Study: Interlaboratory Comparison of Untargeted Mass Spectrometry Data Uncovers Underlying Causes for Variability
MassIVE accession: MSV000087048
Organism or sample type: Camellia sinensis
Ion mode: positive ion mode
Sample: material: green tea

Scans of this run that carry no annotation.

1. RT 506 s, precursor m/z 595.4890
261.2202 : 100
579.4832 : 94
317.2480 : 55
135.1170 : 45
107.0847 : 35
133.1023 : 34
335.2604 : 33
121.1028 : 32
147.1163 : 32
539.4457 : 31
89.0593 : 30
263.2334 : 30
81.0705 : 28
243.2085 : 28
540.4577 : 25
95.0874 : 24
262.2255 : 23
259.2041 : 23
177.1120 : 23
149.1348 : 21
133.0840 : 20
521.4324 : 19

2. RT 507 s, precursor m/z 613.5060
335.2581 : 100
595.4724 : 98
261.2212 : 49
337.2725 : 47
596.4745 : 39
259.2053 : 33
333.2422 : 33
336.2610 : 25
521.4339 : 24
539.4454 : 18
503.3741 : 15
489.3563 : 13
334.2469 : 12
522.4394 : 12
161.1323 : 12
109.1018 : 12
135.1187 : 11
543.4044 : 11
338.2783 : 11
241.1933 : 10
147.1177 : 9
517.3903 : 9

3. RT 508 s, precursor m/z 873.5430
335.2586 : 100
613.4832 : 78
614.4867 : 34
595.4732 : 28
336.2627 : 24
337.2717 : 21
261.2215 : 19
333.2440 : 16
596.4765 : 10
259.2060 : 10
615.4858 : 6
521.4349 : 4
334.2480 : 4
338.2781 : 4
317.2476 : 4
95.0865 : 3
262.2231 : 3
241.1916 : 3
539.4405 : 3
147.1162 : 3
161.1346 : 3
123.1181 : 3

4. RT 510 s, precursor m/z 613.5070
595.4723 : 100
335.2580 : 99
337.2723 : 53
261.2218 : 50
596.4740 : 46
259.2063 : 33
333.2428 : 33
521.4365 : 26
336.2610 : 22
539.4446 : 17
338.2756 : 15
241.1933 : 13
503.3731 : 12
109.1022 : 12
161.1337 : 11
522.4379 : 11
543.4049 : 11
597.4805 : 10
147.1178 : 10
489.3583 : 9
121.1020 : 9
262.2248 : 9

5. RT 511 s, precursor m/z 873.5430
335.2589 : 100
613.4830 : 79
614.4869 : 38
595.4702 : 28
336.2621 : 23
337.2730 : 21
261.2224 : 20
333.2417 : 12
596.4781 : 12
259.2053 : 11
615.4919 : 7
338.2759 : 5
873.5542 : 5
241.1960 : 4
521.4340 : 4
243.2111 : 4
334.2469 : 3
159.1168 : 3
161.1330 : 3
133.1019 : 3
539.4375 : 3
263.2364 : 3

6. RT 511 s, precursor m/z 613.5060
335.2586 : 100
595.4716 : 94
337.2740 : 58
261.2215 : 51
596.4753 : 38
333.2423 : 36
259.2063 : 36
521.4344 : 27
336.2609 : 24
539.4450 : 18
241.1938 : 14
503.3728 : 13
489.3575 : 12
522.4402 : 11
262.2240 : 11
543.4036 : 11
338.2804 : 10
161.1335 : 10
135.1171 : 10
109.1013 : 9
529.3908 : 9
317.2479 : 9

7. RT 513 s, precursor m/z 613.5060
595.4725 : 100
335.2583 : 97
337.2737 : 55
261.2209 : 49
596.4764 : 49
333.2423 : 37
259.2056 : 33
521.4348 : 27
336.2617 : 26
539.4465 : 19
338.2786 : 15
503.3714 : 12
95.0865 : 12
543.4048 : 12
161.1337 : 11
109.1024 : 11
522.4407 : 11
135.1168 : 10
334.2442 : 10
489.3614 : 10
241.1958 : 10
123.1181 : 10

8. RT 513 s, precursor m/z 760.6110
184.0744 : 100
185.0770 : 8

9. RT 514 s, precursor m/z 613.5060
335.2590 : 100
595.4720 : 100
337.2739 : 51
596.4747 : 44
261.2218 : 44
333.2437 : 35
259.2072 : 30
521.4356 : 23
336.2609 : 22
539.4437 : 19
241.1943 : 14
503.3718 : 12
597.4785 : 11
338.2777 : 10
489.3582 : 10
109.1017 : 9
147.1171 : 9
491.3737 : 9
543.4043 : 9
95.0862 : 8
522.4379 : 8
135.1171 : 8

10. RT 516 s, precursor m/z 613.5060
335.2583 : 100
595.4709 : 94
337.2730 : 51
261.2215 : 48
596.4745 : 40
333.2431 : 36
259.2051 : 32
521.4342 : 25
336.2614 : 22
539.4460 : 17
109.1033 : 13
503.3744 : 12
338.2758 : 12
262.2267 : 11
489.3588 : 10
149.1331 : 10
241.1937 : 10
123.1174 : 10
543.4083 : 9
597.4809 : 9
522.4395 : 9
163.1507 : 9

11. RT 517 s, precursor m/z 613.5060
595.4725 : 100
335.2586 : 99
337.2729 : 55
261.2210 : 48
596.4742 : 41
259.2077 : 33
333.2434 : 32
336.2603 : 28
521.4327 : 26
539.4446 : 17
241.1905 : 13
503.3763 : 12
489.3571 : 12
109.1017 : 11
262.2266 : 11
338.2766 : 11
597.4802 : 10
161.1325 : 10
517.3887 : 10
334.2449 : 10
263.2370 : 9
543.4008 : 9

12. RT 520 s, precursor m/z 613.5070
595.4734 : 100
335.2592 : 92
337.2745 : 52
596.4754 : 50
261.2220 : 41
333.2429 : 31
336.2609 : 28
259.2056 : 27
521.4358 : 24
539.4430 : 19
503.3779 : 15
241.1942 : 12
543.4048 : 11
522.4422 : 10
334.2444 : 10
338.2763 : 10
161.1345 : 10
95.0861 : 9
149.1332 : 9
597.4790 : 9
529.3879 : 9
163.1497 : 8

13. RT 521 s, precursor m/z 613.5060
335.2585 : 100
595.4702 : 92
337.2727 : 54
596.4749 : 49
261.2219 : 42
521.4359 : 33
259.2054 : 31
333.2422 : 24
336.2621 : 21
539.4467 : 17
338.2772 : 14
543.4014 : 11
109.1011 : 11
95.0876 : 10
173.1357 : 10
262.2239 : 10
522.4305 : 10
241.1900 : 9
503.3677 : 9
597.4750 : 9
243.2107 : 9
147.1185 : 9

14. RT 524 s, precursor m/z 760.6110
184.0741 : 100
185.0772 : 8

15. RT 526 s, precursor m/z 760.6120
184.0743 : 100
185.0771 : 9

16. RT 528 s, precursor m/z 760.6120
184.0743 : 100
185.0768 : 9

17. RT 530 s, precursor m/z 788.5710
184.0739 : 100
770.5307 : 15
754.5342 : 14
755.5399 : 7
771.5358 : 7
185.0773 : 7
772.5381 : 3
662.4386 : 3

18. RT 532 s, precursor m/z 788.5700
184.0740 : 100
770.5296 : 15
754.5350 : 11
771.5332 : 8
185.0773 : 8
755.5455 : 6
662.4353 : 3
742.4974 : 2

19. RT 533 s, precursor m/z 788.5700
184.0740 : 100
770.5295 : 13
754.5345 : 12
185.0777 : 9
771.5345 : 6
755.5383 : 4
756.5397 : 2
772.5377 : 2

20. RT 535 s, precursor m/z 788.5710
184.0743 : 100
754.5383 : 12
770.5333 : 11
185.0769 : 9
771.5356 : 6
755.5387 : 5
662.4431 : 3
742.4998 : 3
756.5433 : 2

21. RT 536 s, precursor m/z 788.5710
184.0741 : 100
754.5380 : 14
770.5327 : 14
185.0775 : 10
771.5353 : 7
755.5402 : 5
662.4366 : 4
772.5402 : 3
186.0771 : 2
742.4962 : 2

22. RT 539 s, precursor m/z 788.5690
184.0737 : 100
770.5337 : 13
754.5358 : 12
185.0770 : 7
771.5321 : 6
755.5381 : 4
772.5432 : 3
662.4346 : 3
186.0794 : 2

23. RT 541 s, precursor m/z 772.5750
184.0743 : 100
754.5375 : 96
755.5443 : 43
756.5493 : 10
185.0759 : 5
195.0028 : 4

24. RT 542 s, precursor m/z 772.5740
184.0740 : 100
754.5367 : 90
755.5388 : 46
756.5466 : 11
185.0764 : 6
195.0032 : 4
757.5453 : 3
371.1011 : 2

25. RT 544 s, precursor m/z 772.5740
184.0741 : 100
754.5361 : 91
755.5411 : 48
756.5463 : 12
185.0774 : 6
195.0035 : 4
757.5486 : 3
575.5051 : 3
371.1008 : 2

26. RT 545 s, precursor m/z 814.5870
184.0737 : 100
780.5510 : 16
796.5540 : 16
797.5519 : 9
781.5598 : 7
185.0775 : 7
798.5621 : 3
259.2066 : 2

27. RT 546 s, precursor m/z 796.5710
184.0740 : 100
780.5521 : 52
781.5559 : 24
185.0773 : 6
782.5558 : 4

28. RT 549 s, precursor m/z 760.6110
184.0741 : 100
185.0771 : 6

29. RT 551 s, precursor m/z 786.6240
184.0738 : 100
185.0770 : 9
770.5291 : 4
754.5356 : 4

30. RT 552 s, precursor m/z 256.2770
88.0767 : 100
102.0926 : 80
136.9301 : 34
74.0614 : 26
97.0979 : 19

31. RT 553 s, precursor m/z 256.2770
88.0749 : 100
102.0910 : 77
136.9314 : 51
130.1235 : 28
71.0855 : 27
85.1025 : 23
240.2677 : 23
89.0750 : 21

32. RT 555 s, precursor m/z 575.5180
239.2372 : 100
265.2505 : 63
83.0808 : 57
97.1014 : 56
109.1010 : 50
83.0898 : 41
284.8893 : 38
313.2741 : 36
81.0704 : 35
121.1006 : 33
95.0856 : 33
135.1187 : 30
533.4534 : 27
247.2392 : 27
263.2379 : 26
125.1310 : 25
129.0556 : 24

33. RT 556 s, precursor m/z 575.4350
239.2360 : 100
109.1008 : 59
123.1182 : 56
265.2551 : 47
95.0879 : 42
81.0692 : 41
83.0872 : 36
67.0540 : 35
121.1026 : 31
263.2337 : 29
221.2243 : 29
533.4538 : 28
133.0883 : 26
97.1026 : 25
382.8693 : 23
163.1469 : 20
319.2670 : 20
89.0605 : 19
69.0691 : 18
569.1663 : 18
55.0546 : 17
495.1167 : 17

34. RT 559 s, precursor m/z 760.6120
184.0740 : 100
185.0772 : 8

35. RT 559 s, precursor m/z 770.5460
184.0738 : 100
754.5372 : 51
195.0034 : 26
755.5414 : 22
597.4853 : 7
575.5040 : 6
185.0789 : 5
629.5406 : 5
598.4954 : 3
733.3375 : 3
731.3887 : 3
693.4702 : 3
186.0756 : 3
756.5428 : 3
630.5504 : 2
371.0973 : 2
599.5014 : 2

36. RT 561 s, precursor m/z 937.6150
937.5833 : 100
937.6885 : 1
936.5524 : 1

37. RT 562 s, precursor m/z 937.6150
937.5839 : 100
937.7039 : 1
936.5634 : 1

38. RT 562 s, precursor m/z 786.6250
184.0738 : 100
185.0775 : 8
747.3657 : 5
385.1799 : 2

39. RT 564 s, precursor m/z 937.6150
937.5833 : 100
937.6966 : 1

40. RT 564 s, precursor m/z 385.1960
324.3263 : 100
105.0713 : 47
149.0307 : 44
343.1297 : 44
283.2681 : 37
201.1511 : 35
216.0755 : 35
149.0182 : 32
370.2817 : 29
338.3245 : 27
145.1000 : 24
367.3393 : 24
325.1211 : 24
148.9628 : 23
368.3115 : 23
95.0850 : 22
345.8660 : 22
368.4000 : 22
151.1432 : 21
253.1988 : 20
91.0563 : 20
367.3184 : 20

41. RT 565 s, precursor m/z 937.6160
937.5842 : 100
937.4655 : 1
936.5757 : 1

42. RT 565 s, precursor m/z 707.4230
707.3973 : 100
707.4829 : 4
706.5100 : 1

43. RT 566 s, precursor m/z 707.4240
707.3972 : 100
707.4814 : 4
706.5118 : 1

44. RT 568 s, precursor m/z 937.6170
937.5839 : 100
937.6778 : 2

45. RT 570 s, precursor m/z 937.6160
937.5834 : 100
937.6760 : 2
937.4933 : 1

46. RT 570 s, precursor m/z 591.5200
313.2740 : 100
335.2585 : 79
261.2213 : 54
573.4875 : 45
314.2783 : 24
336.2607 : 21
574.4902 : 18
243.2109 : 11
262.2259 : 10
317.2464 : 9
239.2371 : 6
575.4915 : 5
95.0861 : 3
315.2792 : 3
109.1015 : 3
81.0702 : 3
159.1154 : 3
163.1487 : 3
173.1333 : 3
244.2157 : 3
123.1171 : 3
135.1183 : 2

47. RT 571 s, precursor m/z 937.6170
937.5839 : 100
937.6784 : 2
937.4900 : 1

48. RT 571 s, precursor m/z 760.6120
184.0739 : 100
185.0768 : 7

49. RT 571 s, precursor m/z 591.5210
313.2738 : 100
335.2575 : 75
261.2216 : 56
573.4859 : 42
314.2774 : 23
336.2628 : 19
574.4905 : 17
262.2243 : 12
243.2108 : 10
317.2480 : 9
239.2354 : 6
109.1012 : 4
575.4885 : 4
123.1173 : 4
81.0698 : 4
173.1350 : 3
95.0859 : 3
163.1487 : 3
337.2639 : 3
499.4502 : 3
159.1182 : 3
315.2791 : 3

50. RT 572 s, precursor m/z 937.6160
937.5842 : 100
937.6750 : 3
937.4905 : 1

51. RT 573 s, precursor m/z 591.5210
313.2737 : 100
335.2579 : 82
261.2213 : 55
573.4863 : 44
314.2773 : 21
336.2628 : 19
574.4901 : 18
262.2247 : 13
243.2103 : 11
317.2467 : 9
239.2384 : 5
575.4935 : 3
123.1169 : 3
149.1326 : 3
337.2659 : 3
109.1022 : 3
173.1357 : 3
95.0860 : 3
163.1492 : 3
161.1336 : 3
499.4502 : 3
159.1176 : 2

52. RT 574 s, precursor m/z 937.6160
937.5835 : 100
937.6760 : 3
937.5026 : 1

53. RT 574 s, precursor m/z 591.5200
313.2739 : 100
335.2581 : 77
261.2209 : 53
573.4874 : 39
314.2767 : 22
574.4901 : 19
336.2616 : 18
262.2246 : 13
317.2477 : 10
243.2106 : 9
575.4932 : 4
123.1180 : 3
239.2386 : 3
95.0860 : 3
109.1006 : 3
163.1496 : 3
173.1339 : 3
135.1168 : 3
315.2809 : 3
149.1333 : 2
133.1021 : 2
318.2534 : 2

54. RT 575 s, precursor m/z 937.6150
937.5834 : 100
937.6754 : 3
937.4856 : 1

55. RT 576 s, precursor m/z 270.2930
158.1546 : 100
71.0845 : 10
159.1568 : 8
57.0701 : 4

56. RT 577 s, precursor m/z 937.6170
937.5845 : 100
937.6786 : 3
937.4857 : 1

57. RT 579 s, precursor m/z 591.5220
313.2743 : 100
335.2587 : 79
261.2220 : 53
573.4879 : 42
314.2770 : 23
574.4908 : 18
336.2614 : 18
262.2251 : 10
317.2480 : 10
243.2106 : 9
109.1017 : 4
239.2376 : 4
575.4952 : 4
95.0868 : 3
123.1177 : 3
163.1494 : 3
173.1335 : 3
135.1174 : 3
279.2339 : 2
337.2653 : 2
81.0711 : 2
149.1340 : 2

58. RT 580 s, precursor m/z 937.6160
937.5844 : 100
937.6826 : 2
937.4818 : 1
937.9979 : 1

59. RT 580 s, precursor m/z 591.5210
313.2737 : 100
335.2580 : 75
261.2213 : 52
573.4879 : 41
314.2770 : 22
336.2615 : 20
574.4899 : 20
262.2244 : 11
243.2109 : 11
317.2468 : 10
239.2377 : 5
575.4899 : 5
95.0866 : 3
149.1325 : 3
109.1021 : 3
315.2804 : 3
123.1168 : 3
337.2639 : 3
81.0701 : 3
173.1332 : 3
318.2517 : 3
161.1342 : 2

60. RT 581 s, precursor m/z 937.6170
937.5850 : 100
937.6854 : 2
937.9975 : 1
937.4792 : 1
937.8489 : 1

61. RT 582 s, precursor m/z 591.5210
313.2736 : 100
335.2584 : 74
261.2213 : 55
573.4867 : 42
314.2777 : 22
336.2617 : 20
574.4896 : 19
262.2248 : 11
317.2476 : 10
243.2109 : 9
239.2364 : 4
575.4921 : 4
109.1021 : 4
173.1333 : 4
81.0702 : 3
123.1174 : 3
95.0862 : 3
163.1488 : 3
315.2788 : 3
279.2303 : 3
159.1180 : 3
318.2496 : 2

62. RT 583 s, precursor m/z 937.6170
937.5841 : 100
937.6873 : 2
937.9949 : 1
937.4766 : 1
937.8475 : 1

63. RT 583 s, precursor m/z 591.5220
313.2745 : 100
335.2582 : 76
261.2219 : 52
573.4874 : 43
314.2777 : 21
336.2614 : 19
574.4908 : 17
262.2253 : 10
317.2480 : 10
243.2108 : 9
239.2359 : 4
575.4940 : 4
95.0861 : 4
123.1170 : 3
109.1019 : 3
173.1333 : 3
135.1177 : 3
337.2658 : 3
163.1494 : 3
315.2798 : 3
499.4504 : 2
318.2504 : 2
